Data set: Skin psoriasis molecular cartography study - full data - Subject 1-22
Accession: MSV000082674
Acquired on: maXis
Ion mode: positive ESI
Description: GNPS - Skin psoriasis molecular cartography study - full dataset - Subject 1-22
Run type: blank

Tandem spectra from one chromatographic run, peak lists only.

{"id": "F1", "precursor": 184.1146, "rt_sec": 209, "peak_list": {"82.9442": 0.091, "143.0917": 0.083, "155.1193": 0.177, "159.9663": 0.245, "161.0972": 0.279, "161.1252": 0.039, "163.1152": 0.370, "164.1019": 0.117, "166.1096": 0.122, "168.1003": 0.198, "179.1060": 0.138, "180.0167": 0.154, "181.1200": 0.115, "184.1143": 1.000}}

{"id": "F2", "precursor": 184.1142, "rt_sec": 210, "peak_list": {"84.0825": 0.225, "95.0173": 0.225, "101.0388": 0.257, "113.0258": 0.217, "125.9819": 0.203, "131.9765": 0.188, "139.9536": 0.043, "155.1124": 0.246, "161.1019": 0.540, "174.9866": 0.134, "179.1048": 0.304, "184.1135": 1.000}}

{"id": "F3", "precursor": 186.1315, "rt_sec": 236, "peak_list": {"95.0182": 0.229, "113.0267": 0.146, "145.1018": 0.189, "163.1158": 0.591, "169.0847": 0.183, "170.0803": 0.157, "177.9799": 0.114, "181.1268": 0.340, "186.1300": 1.000}}

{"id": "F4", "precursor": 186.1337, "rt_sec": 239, "peak_list": {"95.0167": 0.193, "114.0898": 0.196, "144.8212": 0.060, "145.1007": 0.475, "163.1154": 1.000, "163.9395": 0.096, "180.9985": 0.120, "181.1213": 0.522}}

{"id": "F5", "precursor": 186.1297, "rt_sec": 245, "peak_list": {"95.0134": 0.084, "103.0566": 0.104, "127.0985": 0.097, "128.0687": 0.089, "145.1067": 0.182, "163.1153": 1.000, "165.1173": 0.068, "169.0901": 0.077, "170.0556": 0.072, "181.1252": 0.658, "182.1306": 0.161, "186.1313": 0.811}}

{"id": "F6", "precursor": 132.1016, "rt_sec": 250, "peak_list": {"86.0976": 0.382, "99.0042": 0.168, "122.0163": 0.061, "132.1046": 1.000}}

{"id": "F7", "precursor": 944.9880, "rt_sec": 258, "peak_list": {"125.0276": 0.674, "306.1193": 0.326, "321.3030": 0.293, "321.3725": 0.402, "330.8866": 1.000, "379.8522": 0.620, "520.7216": 0.380, "545.0893": 0.326, "558.9214": 0.435, "571.9011": 0.674, "611.0294": 0.500, "622.0390": 0.457, "668.7427": 0.293, "677.1401": 0.793, "706.8188": 0.543, "719.9333": 0.500, "739.8760": 0.261, "750.5492": 0.261, "760.0941": 0.761, "788.6005": 0.489, "813.0984": 0.391, "858.7720": 0.283}}

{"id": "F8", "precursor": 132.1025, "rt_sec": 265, "peak_list": {"86.0998": 0.251, "132.1028": 1.000}}

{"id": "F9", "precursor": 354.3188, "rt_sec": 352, "peak_list": {"83.0830": 0.115, "99.0575": 0.101, "109.1004": 0.117, "131.0932": 0.114, "147.0744": 0.075, "209.0661": 0.137, "222.0492": 0.060, "245.1020": 0.112, "245.2473": 0.081, "277.1707": 0.064, "297.9829": 0.073, "311.1346": 0.062, "313.1537": 0.114, "313.2954": 0.315, "314.2842": 0.088, "331.3045": 1.000, "332.2871": 0.145, "333.3123": 0.086, "335.2735": 0.092, "337.2267": 0.090, "349.3073": 0.194, "354.3152": 0.593}}

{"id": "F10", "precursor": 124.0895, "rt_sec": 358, "peak_list": {"123.0623": 0.224, "123.0894": 0.126, "124.0370": 0.244, "124.0872": 1.000}}

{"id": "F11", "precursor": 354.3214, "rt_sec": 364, "peak_list": {"79.0237": 0.057, "99.0606": 0.069, "101.0419": 0.058, "124.0841": 0.075, "131.0887": 0.098, "147.0820": 0.063, "222.0532": 0.071, "230.1354": 0.059, "251.2748": 0.062, "272.2305": 0.073, "295.2744": 0.058, "295.3001": 0.075, "312.9651": 0.080, "313.3066": 0.066, "314.2942": 0.181, "315.2839": 0.063, "331.2192": 0.051, "331.3013": 1.000, "332.3047": 0.139, "349.3071": 0.068, "352.2763": 0.050, "354.3178": 0.725}}

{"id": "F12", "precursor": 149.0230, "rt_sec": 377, "peak_list": {"149.0235": 1.000}}

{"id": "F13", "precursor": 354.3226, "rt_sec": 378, "peak_list": {"87.0228": 0.053, "98.1057": 0.051, "99.0599": 0.061, "100.1173": 0.073, "107.0522": 0.045, "117.0689": 0.061, "118.0710": 0.049, "131.0841": 0.073, "147.0838": 0.106, "163.1210": 0.051, "172.1162": 0.054, "173.0847": 0.067, "285.2590": 0.064, "294.8905": 0.049, "313.2903": 0.202, "314.3000": 0.082, "324.3339": 0.045, "331.3023": 0.814, "332.3049": 0.275, "349.3134": 0.077, "350.2430": 0.048, "354.3181": 1.000}}

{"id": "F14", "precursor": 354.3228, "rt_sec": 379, "peak_list": {"79.0194": 0.045, "89.0405": 0.044, "95.0157": 0.102, "113.0823": 0.045, "121.0525": 0.039, "131.0904": 0.047, "133.0924": 0.047, "139.1513": 0.055, "143.0346": 0.047, "172.1069": 0.044, "173.1376": 0.065, "254.2516": 0.060, "294.1293": 0.066, "295.2812": 0.092, "311.2115": 0.060, "313.2909": 0.162, "314.2944": 0.097, "331.3027": 0.961, "332.3061": 0.198, "333.3180": 0.053, "350.3062": 0.039, "354.3204": 1.000}}

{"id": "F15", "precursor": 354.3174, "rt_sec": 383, "peak_list": {"98.1044": 0.103, "99.0634": 0.154, "113.0794": 0.079, "121.0659": 0.060, "145.0979": 0.065, "147.0855": 0.071, "149.0967": 0.046, "161.0999": 0.087, "197.1125": 0.070, "198.2322": 0.062, "226.1221": 0.068, "233.1961": 0.046, "253.2104": 0.051, "313.2982": 0.070, "331.3029": 1.000, "332.2482": 0.064, "332.2951": 0.073, "333.3039": 0.117, "342.3981": 0.087, "349.3102": 0.093, "350.3051": 0.055, "354.3211": 0.529}}

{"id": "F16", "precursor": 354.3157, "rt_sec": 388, "peak_list": {"93.0324": 0.051, "97.0998": 0.094, "99.0608": 0.051, "118.0776": 0.044, "131.0905": 0.070, "145.1069": 0.043, "147.0796": 0.048, "153.1722": 0.042, "165.0506": 0.042, "313.2886": 0.248, "331.3007": 1.000, "332.3036": 0.194, "333.2967": 0.044, "354.3173": 0.792}}

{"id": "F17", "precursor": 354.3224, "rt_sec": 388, "peak_list": {"95.0128": 0.137, "97.1025": 0.043, "99.0613": 0.055, "113.0780": 0.043, "115.0786": 0.063, "131.0874": 0.063, "147.0829": 0.059, "168.1192": 0.043, "313.2874": 0.172, "331.3029": 1.000, "332.3063": 0.195, "349.3158": 0.093, "354.3192": 0.869}}

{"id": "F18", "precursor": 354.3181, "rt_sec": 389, "peak_list": {"109.1033": 0.046, "113.0794": 0.041, "117.0690": 0.042, "131.0880": 0.039, "135.0852": 0.056, "313.2912": 0.133, "314.2945": 0.047, "327.3179": 0.060, "331.3036": 0.966, "332.3065": 0.164, "333.3090": 0.053, "349.3151": 0.064, "354.3201": 1.000}}

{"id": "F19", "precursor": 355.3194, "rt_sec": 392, "peak_list": {"99.0658": 0.044, "147.0813": 0.066, "165.0897": 0.044, "181.1371": 0.042, "209.0837": 0.049, "265.2090": 0.044, "295.2675": 0.042, "313.2921": 0.243, "314.2876": 0.096, "331.3020": 1.000, "332.3048": 0.367, "349.3076": 0.047, "353.2659": 0.051, "355.3239": 0.363}}

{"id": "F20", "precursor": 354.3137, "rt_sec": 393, "peak_list": {"79.0630": 0.073, "89.0390": 0.070, "95.0148": 0.089, "99.0640": 0.084, "101.0451": 0.088, "117.0768": 0.094, "120.0469": 0.072, "121.0664": 0.071, "127.1517": 0.077, "131.0817": 0.090, "141.1133": 0.060, "147.0865": 0.060, "148.0757": 0.056, "153.1186": 0.061, "234.2035": 0.057, "313.2944": 0.202, "314.2917": 0.070, "331.3029": 1.000, "332.3119": 0.316, "333.3056": 0.122, "349.3168": 0.094, "352.0889": 0.056}}

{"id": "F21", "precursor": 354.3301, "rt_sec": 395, "peak_list": {"99.0628": 0.067, "117.0754": 0.080, "121.0608": 0.041, "131.0868": 0.054, "145.1036": 0.044, "154.1097": 0.078, "161.1014": 0.040, "313.2907": 0.202, "314.2928": 0.059, "331.3033": 1.000, "332.3013": 0.235, "349.3064": 0.059}}

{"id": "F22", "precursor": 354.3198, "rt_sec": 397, "peak_list": {"93.0411": 0.076, "97.1029": 0.041, "99.0618": 0.047, "111.1151": 0.048, "117.0745": 0.042, "118.0750": 0.074, "131.0926": 0.046, "147.0821": 0.060, "167.1093": 0.054, "194.0113": 0.052, "230.1506": 0.050, "251.2746": 0.055, "295.2344": 0.042, "313.2979": 0.111, "314.2964": 0.052, "315.2928": 0.057, "331.3055": 0.945, "332.3062": 0.280, "333.2950": 0.052, "349.3285": 0.079, "350.3105": 0.061, "354.3217": 1.000}}

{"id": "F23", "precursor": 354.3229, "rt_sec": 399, "peak_list": {"99.0632": 0.070, "131.0887": 0.052, "135.0847": 0.042, "313.2932": 0.155, "331.3043": 1.000, "332.3041": 0.197, "333.3066": 0.075, "349.3211": 0.083, "354.3177": 0.856}}

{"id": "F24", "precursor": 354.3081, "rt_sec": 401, "peak_list": {"79.0213": 0.042, "113.0818": 0.060, "117.0709": 0.091, "131.0828": 0.041, "147.0821": 0.042, "168.1327": 0.046, "185.0415": 0.041, "259.2119": 0.041, "295.2795": 0.048, "313.3005": 0.166, "331.3021": 1.000, "332.3045": 0.285, "349.3146": 0.135}}

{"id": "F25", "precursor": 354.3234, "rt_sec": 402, "peak_list": {"95.0161": 0.047, "131.0892": 0.047, "313.2894": 0.187, "331.3020": 1.000, "332.3045": 0.347, "333.3090": 0.044, "349.3071": 0.056, "354.3186": 0.797}}

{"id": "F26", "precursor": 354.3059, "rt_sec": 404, "peak_list": {"135.0803": 0.058, "313.2893": 0.175, "331.3039": 1.000, "332.3068": 0.364, "333.3011": 0.083, "349.3146": 0.100}}

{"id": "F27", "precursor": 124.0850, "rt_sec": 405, "peak_list": {"123.0875": 0.039, "123.1161": 0.056, "124.0384": 0.261, "124.0856": 1.000, "124.1189": 0.047, "124.1334": 0.050}}

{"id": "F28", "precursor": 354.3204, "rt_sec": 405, "peak_list": {"75.0256": 0.045, "77.0056": 0.042, "117.0775": 0.053, "125.0602": 0.039, "131.0900": 0.068, "147.0844": 0.076, "313.2913": 0.302, "331.3026": 0.889, "332.3034": 0.328, "333.3040": 0.051, "349.3127": 0.059, "354.3188": 1.000}}

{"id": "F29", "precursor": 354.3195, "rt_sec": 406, "peak_list": {"111.1176": 0.039, "117.0711": 0.073, "131.0897": 0.041, "165.0964": 0.061, "313.2952": 0.239, "314.2935": 0.056, "319.0528": 0.035, "331.3028": 0.881, "332.3008": 0.251, "333.2859": 0.046, "349.3179": 0.072, "354.3169": 1.000}}

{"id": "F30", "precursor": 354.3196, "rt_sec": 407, "peak_list": {"113.0771": 0.063, "117.0751": 0.074, "131.0869": 0.065, "295.1713": 0.051, "313.2924": 0.139, "331.3030": 1.000, "332.3011": 0.282, "333.3026": 0.066, "349.3069": 0.152, "354.3186": 0.979}}
